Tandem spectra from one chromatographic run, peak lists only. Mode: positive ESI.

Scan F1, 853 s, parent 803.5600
219.1654		10000
220.1812		8203
786.5479		3206
221.1663		1962
785.9077		1312
730.5342		891
203.1982		797
204.2238		477
729.6119		422
784.6679		414
562.3253		244
561.3842		241
744.9937		201

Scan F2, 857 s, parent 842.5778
783.6978		10000
784.8636		7012
757.3069		5747
824.6311		4915
782.6944		3193
721.4217		3081
793.7595		2688
761.2203		2195
756.2435		1593
774.5872		1549
509.7649		1483
737.1769		1477
759.7490		1425
706.7334		1354
715.1239		1344
495.0349		1230
563.2419		1163
567.7405		1067
624.2876		1007
821.4651		971
663.1852		964
834.0990		912
780.5209		883
621.6616		878
486.3910		859
825.6651		813
773.3586		787
521.9405		776
798.4975		765
723.1379		745
806.7366		646
695.5840		624
716.6834		609
408.9733		493
437.2805		481
802.0665		434

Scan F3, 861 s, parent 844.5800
759.2648		10000
762.4760		7085
786.5493		5605
784.3824		5503
760.3900		4941
724.6225		4333
813.3840		3984
826.6027		3843
659.7921		3179
787.6618		2739
264.2112		2720
532.2006		2629
785.6477		2515
777.9619		2443
725.4907		2252
799.0959		2225
827.5730		1982
741.4141		1904
708.4131		1818
562.5422		1775
808.6363		1686
809.5354		1636
556.4977		1620
753.9096		1567
520.3904		1530
763.5424		1516
820.2451		1497
524.9773		1492
583.8192		1467
698.4987		1465
641.6002		1353
695.8364		1296
821.6423		1233
746.9031		1230
726.5903		1212
742.0905		1196

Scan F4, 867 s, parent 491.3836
483.0096		10000
473.4591		1898
433.2183		1191
406.1274		661
239.1619		603
432.3518		541
371.2918		490
357.2677		410
409.2042		369
431.1537		354
474.2352		343
434.0582		338
462.3432		335
459.8382		259
446.9041		251
472.7764		242
305.8309		238
341.3104		232
337.2999		221
419.1614		219
407.0879		219
415.3502		208

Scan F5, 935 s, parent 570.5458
272.2862		10000
225.1811		4836
254.2741		1968
514.4008		1455
328.3418		1411
496.5307		1342
135.0596		1165
271.2325		654
149.0793		594
121.0586		520
137.1732		516
207.1566		483
172.2202		362
151.1476		281
153.0799		278
163.1293		275
513.3453		214

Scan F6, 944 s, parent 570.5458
272.2990		10000
225.1903		4712
254.2752		2000
328.3443		1317
496.5301		1171
135.0510		1008
149.1040		616
137.0863		548
121.0911		497
207.2101		484
123.1366		447
514.4648		379
158.1700		346
151.1550		332
163.1779		311
153.0793		275
125.1413		242
172.2117		223

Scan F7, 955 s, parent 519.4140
501.4088		10000
392.0239		1854
393.0738		1704
510.6934		1281
461.2827		995
502.0926		793
435.2039		737
429.3938		703
477.2531		666
445.1892		646
305.3545		639
473.2189		634
460.2372		607
220.2612		603
503.2575		551
443.3440		547
384.3438		493
355.7095		491
221.2803		477
333.1679		469
318.1392		464
348.7612		446
209.2350		432
498.8925		398
393.8157		398
242.9134		387
354.9134		365
343.1823		341
225.2447		340
102.1421		334
418.2377		321
419.3041		316
488.7732		314
356.8141		308
458.8647		271
335.3508		267

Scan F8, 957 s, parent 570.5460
272.2397		10000
225.1481		4722
254.2093		1964
328.2804		1356
496.4958		1168
135.0742		1030
271.2755		654
149.0696		550
137.0584		529
123.0390		499
121.0484		474
151.0805		374
207.2117		370
158.1436		356
125.0600		286
163.0772		275
172.1677		264
153.0747		249
514.4871		228
253.2305		227

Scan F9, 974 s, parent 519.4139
263.2559		10000
262.2525		9204
501.4879		2966
281.2667		2612
280.2625		1729
251.2565		1036
250.2522		731
165.9040		562
140.0024		559
212.8567		552
495.4456		543
482.9153		542
305.8146		526
370.2621		518
321.2517		428

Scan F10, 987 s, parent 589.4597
531.3990		10000
469.2442		1171
571.4565		792
263.2356		504
253.2717		493
529.3914		482
507.3656		468
458.9769		452
505.0442		398
545.7418		356
313.3323		342
445.1952		321
477.3319		280
543.3653		223
319.2603		217
532.1850		216
360.1813		206

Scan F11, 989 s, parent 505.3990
496.8190		10000
497.4201		5679
487.4838		1229
495.9314		493
447.0899		408
445.1741		355
371.2774		275
475.2969		242
377.7281		240
384.1824		225
488.4314		213
428.2671		212

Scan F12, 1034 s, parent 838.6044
780.5839		10000
653.5303		5293
778.5576		2227
779.5421		1005
802.6724		538
652.8666		527
803.5857		351
692.4699		294
791.5311		290
719.4568		254
756.5897		247
184.1201		245
755.5487		243
524.3824		231
651.5406		227

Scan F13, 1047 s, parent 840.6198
782.6204		10000
655.6974		3103
781.5527		1962
657.5482		1560
804.5737		889
805.5840		795
780.8156		784
627.6106		667
502.3901		493
794.5879		391
823.7571		359
654.5953		348
811.5952		335
653.6061		329
778.8026		316
779.4278		285
478.4507		275
699.6345		270
500.4599		247
783.5997		212
822.6499		202

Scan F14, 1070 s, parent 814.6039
629.5302		10000
756.6050		9980
628.6213		2167
627.5936		1305
755.5320		760
673.6035		645
754.3467		628
771.1842		345
630.1491		262
796.4932		222

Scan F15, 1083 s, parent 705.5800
184.0659		10000
185.0357		2576
687.6786		1006
186.0379		748
686.6064		638

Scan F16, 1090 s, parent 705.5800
184.0733		10000
185.0769		2627
186.0777		1068

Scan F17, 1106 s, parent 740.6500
184.0797		10000
185.0663		2764
722.7662		1302
186.1438		847
710.6983		430
599.5327		386

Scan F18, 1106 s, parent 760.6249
577.5631		10000
184.0734		6562
701.5554		4973
185.0771		1619
578.5667		1235
146.9819		1154
186.0778		675
702.5601		673
760.6312		403
537.5699		247
555.5812		241

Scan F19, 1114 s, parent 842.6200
804.6154		10000
784.6160		7563
805.6385		3179
783.6553		2013
183.9837		909
657.7036		308
745.5540		300

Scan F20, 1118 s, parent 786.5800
184.0733		10000
185.0769		3933
186.0777		3511
187.0810		675
124.9997		372
645.4849		242

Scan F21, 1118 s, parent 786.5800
184.0567		10000
185.0604		3975
186.0627		3042
743.5598		625
645.5652		483
187.1788		464

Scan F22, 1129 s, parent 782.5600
722.5836		10000
723.5146		2317
598.5253		1791
721.8404		1527
184.0775		1233
599.5167		374
597.5681		279

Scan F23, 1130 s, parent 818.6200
184.0237		10000
760.5977		9302
780.6367		6812
781.6238		2223
759.6375		2136
677.6614		1124
801.6609		347

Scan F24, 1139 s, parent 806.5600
623.5004		10000
747.4928		5835
146.9818		5283
806.5668		3406
601.5182		2808
184.0733		1084
465.2379		311

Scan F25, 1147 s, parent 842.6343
659.5008		10000
184.0733		6504
146.9818		3647
637.5176		1736
783.4925		1469
513.2390		324

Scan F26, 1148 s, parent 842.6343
783.5245		10000
659.5601		1537
784.5967		1425
657.7455		357
184.0849		279

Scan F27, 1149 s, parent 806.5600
623.5006		10000
146.9818		5732
747.4932		4709
601.5186		3064
806.5672		2554
184.0733		1428
465.2377		372

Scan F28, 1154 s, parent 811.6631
753.6873		10000
184.0320		8633
185.0206		1626
186.0828		841
753.0480		584

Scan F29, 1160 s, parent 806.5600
623.5007		10000
747.4933		5811
146.9818		4539
806.5674		3188
601.5186		2321
491.2527		281

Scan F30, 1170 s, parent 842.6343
784.6234		10000
783.5697		3608
184.1295		1310
657.6691		813
782.6681		562
659.6476		284
807.0345		237
701.4534		213

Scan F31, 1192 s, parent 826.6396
768.5803		10000
767.4963		9746
627.4707		2119
462.3231		2094
641.6490		2013
643.4792		1583
463.3984		1494
797.3395		1455
184.0619		1399
808.6005		1298
766.7750		1296
464.3246		1179
741.6622		1143
764.5081		1010
685.6235		921
504.4120		840
795.8399		832
796.5759		720
783.5508		707
794.5597		707
791.7038		628
809.6195		606
490.4849		571
343.1804		508
729.5192		501
350.6737		499
806.5674		495
589.5343		492
646.7372		457
663.8206		436
760.4469		414
790.6503		410
642.7086		410
811.5956		403
354.8904		399
807.5506		395

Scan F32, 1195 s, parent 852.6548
793.6722		10000
794.6440		7773
792.9523		2991
669.7500		1456
464.4797		1151
832.7735		1144
816.7127		917
795.6162		662
792.0473		580
490.4717		543
834.6859		512
791.0715		490
818.9354		482
833.7817		466
817.8624		378
711.7490		373
701.3667		336
639.5594		331
823.5985		326
667.7119		311
668.9120		304
802.7307		301
807.8422		262
653.4462		232
835.6234		224
765.1786		206
735.8701		201

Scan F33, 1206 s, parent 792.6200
734.6492		10000
184.0804		1936
733.7048		1672
651.6035		1225
732.6466		676
607.6556		306
526.4418		255

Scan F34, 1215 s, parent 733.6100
184.0733		10000
185.0770		2659
186.0777		1150

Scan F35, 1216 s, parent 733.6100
184.0718		10000
185.0618		3162
715.6587		1630
186.0619		1366

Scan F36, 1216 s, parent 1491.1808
943.6334		10000
760.5688		7788
731.5919		5332
774.5933		871
745.6202		316

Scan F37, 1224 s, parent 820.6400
761.4948		10000
183.9985		8345
782.5231		3079
637.4926		1902
762.6257		966
783.5832		507

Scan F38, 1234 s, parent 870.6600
832.6615		10000
812.6904		8486
811.6277		2903
833.6368		2651
810.5808		559
309.3735		311
184.0650		266
687.6658		223
773.7739		202

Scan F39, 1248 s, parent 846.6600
808.6183		10000
788.6110		4797
184.0011		4026
809.6870		2277
787.5103		1647
663.5901		304
749.7375		249

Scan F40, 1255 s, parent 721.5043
184.0732		10000
185.0768		1445
280.2989		1279
607.3959		1136
551.3264		925
281.2996		746
181.9754		717
130.1013		692
190.0146		676
215.0803		668
151.1937		594
577.3368		573
98.0463		570
343.9026		553
676.5577		544
194.1789		532

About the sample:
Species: Homo sapiens
Mass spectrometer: LTQ Velos ETD
This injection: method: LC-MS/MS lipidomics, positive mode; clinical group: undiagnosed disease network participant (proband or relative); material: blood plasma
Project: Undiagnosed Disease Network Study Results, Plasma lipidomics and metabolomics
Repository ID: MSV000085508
